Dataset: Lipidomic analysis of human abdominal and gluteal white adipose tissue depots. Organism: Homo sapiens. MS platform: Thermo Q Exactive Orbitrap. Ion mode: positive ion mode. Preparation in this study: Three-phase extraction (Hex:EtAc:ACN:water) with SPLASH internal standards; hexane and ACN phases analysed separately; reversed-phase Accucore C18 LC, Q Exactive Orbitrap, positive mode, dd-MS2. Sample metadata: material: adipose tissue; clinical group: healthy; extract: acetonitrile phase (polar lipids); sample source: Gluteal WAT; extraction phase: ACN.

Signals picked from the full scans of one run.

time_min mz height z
9.43 640.5884 4.2e5 1
9.43 383.3160 3.3e5 -
9.43 526.3623 1.3e5 2
9.43 328.0819 1.1e5 -
9.43 530.4426 8.4e4 -
9.43 268.2125 8.4e4 -
9.43 719.4256 7.7e4 -
9.43 411.1728 7.4e4 -
9.43 475.3106 6.8e4 -
9.43 681.9976 6.8e4 -
9.48 592.4583 5.0e5 -
9.48 585.3566 2.9e5 -
9.48 577.5199 2.8e5 -
9.48 433.3679 1.2e5 -
9.48 331.0028 1.2e5 -
9.48 410.4363 9.4e4 -
9.48 584.5259 6.7e4 -
9.48 448.3512 6.4e4 -
9.48 315.2536 6.3e4 -
9.52 806.4934 3.9e5 1
9.52 828.4751 1.5e5 -
9.52 787.6049 8.5e4 -
9.52 376.2703 6.0e4 -
9.57 856.5084 4.0e5 -
9.57 716.5570 3.6e5 1
9.57 515.8929 1.1e5 -
9.57 290.8670 9.4e4 -
9.57 453.3259 9.1e4 -
9.62 860.5428 2.3e5 -
9.62 466.4628 1.2e5 -
9.62 556.8608 1.0e5 -
9.62 314.1474 9.8e4 -
9.62 504.8608 8.4e4 -
9.62 317.8861 8.2e4 -
9.62 302.1449 7.5e4 -
9.62 624.8481 7.0e4 -
9.66 445.3683 2.8e5 -
9.66 675.4144 8.3e4 -
9.66 270.9781 7.8e4 -
9.71 862.6261 3.0e5 -
9.71 779.5780 2.3e5 -
9.71 850.7864 1.8e5 -
9.71 263.2375 9.3e4 -
9.75 898.5548 5.2e5 1
9.75 846.5420 4.2e5 1
9.75 854.4895 3.5e5 1
9.75 817.5581 3.3e5 2
9.75 814.5714 3.1e5 -
9.75 702.5399 3.0e5 -
9.75 626.5375 1.4e5 -
9.75 342.3732 1.2e5 -
9.75 309.2063 1.1e5 -
9.75 265.2166 8.9e4 -
9.80 755.0376 6.5e5 -
9.80 769.0539 5.9e5 -
9.80 754.0585 5.8e5 1
9.80 861.5329 5.0e5 -
9.80 889.5290 4.8e5 -
9.80 778.0630 3.7e5 -
9.80 603.5358 3.0e5 -
9.80 742.0297 3.0e5 -
9.80 890.5166 2.9e5 -
9.80 729.0551 2.9e5 -
9.80 727.0379 2.7e5 -
9.80 739.5973 2.7e5 -
9.80 856.5828 2.5e5 1
9.80 813.4974 2.3e5 -
9.80 940.5256 2.2e5 -
9.80 776.6045 2.1e5 -
9.80 922.4798 1.4e5 -
9.80 654.5687 1.3e5 -
9.80 370.2955 1.2e5 -
9.80 644.4944 1.1e5 -
9.80 270.2144 9.7e4 -
9.80 279.1807 8.5e4 -
9.84 812.4938 2.8e5 -
9.84 828.6164 2.3e5 -
9.84 492.4781 2.2e5 -
9.84 929.5192 2.2e5 -
9.84 461.3280 1.5e5 -
9.84 674.4123 1.3e5 -
9.84 370.1291 8.5e4 -
9.88 906.6069 5.2e5 1
9.88 510.4891 4.7e5 -
9.88 532.4708 4.4e5 -
9.88 845.5056 1.8e5 -
9.88 328.2485 1.6e5 -
9.93 806.0620 4.7e5 -
9.93 767.0656 2.1e5 -
9.93 678.5441 1.3e5 -
9.93 265.1803 1.1e5 -
9.97 807.0663 5.0e5 -
9.97 891.5457 4.8e5 1
9.97 518.4938 3.8e5 -
9.97 942.5443 2.6e5 -
9.97 432.2816 1.2e5 -
10.02 823.5455 5.8e5 1
10.02 864.5182 4.6e5 -
10.02 1172.3399 4.0e5 2
10.02 757.0543 3.6e5 -
10.02 796.0777 2.5e5 -
10.02 758.7234 1.9e5 -
10.02 281.2480 1.9e5 -
10.02 742.0625 1.8e5 -
10.02 933.5187 1.8e5 -
10.02 770.5976 1.2e5 -
10.02 682.5992 1.2e5 -
10.02 263.2374 8.9e4 -
10.06 900.5042 4.5e5 -
10.06 815.0454 4.4e5 -
10.06 878.5209 4.4e5 -
10.06 522.5984 4.3e5 1
10.06 1160.3354 4.3e5 -
10.06 771.0659 3.5e5 -
10.06 858.5218 3.5e5 -
10.06 881.4998 2.8e5 -
10.06 827.5551 1.6e5 -
10.06 420.3193 1.3e5 -
10.06 299.2217 1.3e5 -
10.06 353.2687 1.2e5 -
10.11 784.4870 5.1e5 1
10.11 984.5137 3.3e5 1
10.11 906.4984 1.9e5 -
10.11 502.3751 1.6e5 -
10.11 923.4879 1.5e5 -
10.11 681.4947 1.4e5 -
10.11 516.3908 1.0e5 -
10.11 659.9833 9.6e4 -
10.15 776.5440 5.7e5 1
10.15 998.2883 5.3e5 -
10.15 454.2926 1.2e5 -
10.15 637.9718 1.1e5 -
10.15 328.0816 9.1e4 -
10.20 818.5671 4.5e5 -
10.20 757.5954 1.6e5 -
10.20 488.8732 1.4e5 -
10.20 425.2152 1.1e5 -
10.20 571.4617 9.7e4 -
10.24 736.5310 2.7e5 -
10.24 550.4169 1.6e5 -
10.24 752.5572 1.5e5 -
10.24 565.3866 1.4e5 -
10.24 464.3742 1.4e5 -
10.24 376.3064 1.3e5 -
10.24 447.9044 1.3e5 -
10.24 476.3295 1.1e5 -
10.24 394.3017 1.0e5 -
10.29 764.5216 5.8e5 1
10.29 629.5544 1.5e5 -
10.29 519.4393 1.4e5 -
10.29 469.3296 1.3e5 -
10.29 385.2100 1.1e5 -
10.29 281.1749 9.8e4 -
10.33 760.4877 2.8e5 -
10.33 900.5675 1.6e5 -
10.33 299.1104 1.3e5 -
10.33 439.3148 9.3e4 -
10.33 256.2637 8.9e4 -
10.33 268.1992 8.5e4 -
10.38 776.0984 6.1e5 -
10.38 860.5722 6.1e5 1
10.38 778.0738 5.7e5 -
10.38 822.5991 3.7e5 1
10.38 798.0648 3.6e5 -
10.38 882.5592 3.3e5 -
10.38 911.5698 3.2e5 1
10.38 785.0556 2.9e5 -
10.38 811.0726 1.5e5 -
10.38 674.4118 1.3e5 -
10.42 782.0771 6.5e5 1
10.42 751.6043 2.8e5 -
10.42 764.6039 2.8e5 -
10.42 780.0920 2.5e5 -
10.42 924.5298 2.0e5 -
10.42 834.5558 1.8e5 -
10.42 968.7239 1.6e5 -
10.42 851.7887 9.9e4 -
10.42 644.4959 9.8e4 -
10.47 429.3734 6.5e5 1
10.47 862.5568 3.6e5 1
10.47 802.5597 2.8e5 -
10.47 626.5378 1.4e5 -
10.47 379.9170 1.1e5 -
10.47 866.7801 1.1e5 -
10.47 343.1318 1.1e5 -
10.47 553.3912 9.3e4 -
10.51 473.3998 4.9e5 -
10.51 819.5711 2.1e5 -
10.51 352.8977 1.7e5 -
10.51 416.3739 1.6e5 -
10.51 737.5341 1.3e5 -
10.51 309.2060 1.2e5 -
10.51 531.4421 1.1e5 -
10.51 324.2172 9.0e4 -
10.51 459.3034 8.6e4 -
10.56 518.4578 4.7e5 -
10.56 420.8856 2.2e5 -
10.56 838.5593 1.9e5 -
10.56 994.7390 1.8e5 1
10.56 682.3648 1.5e5 -
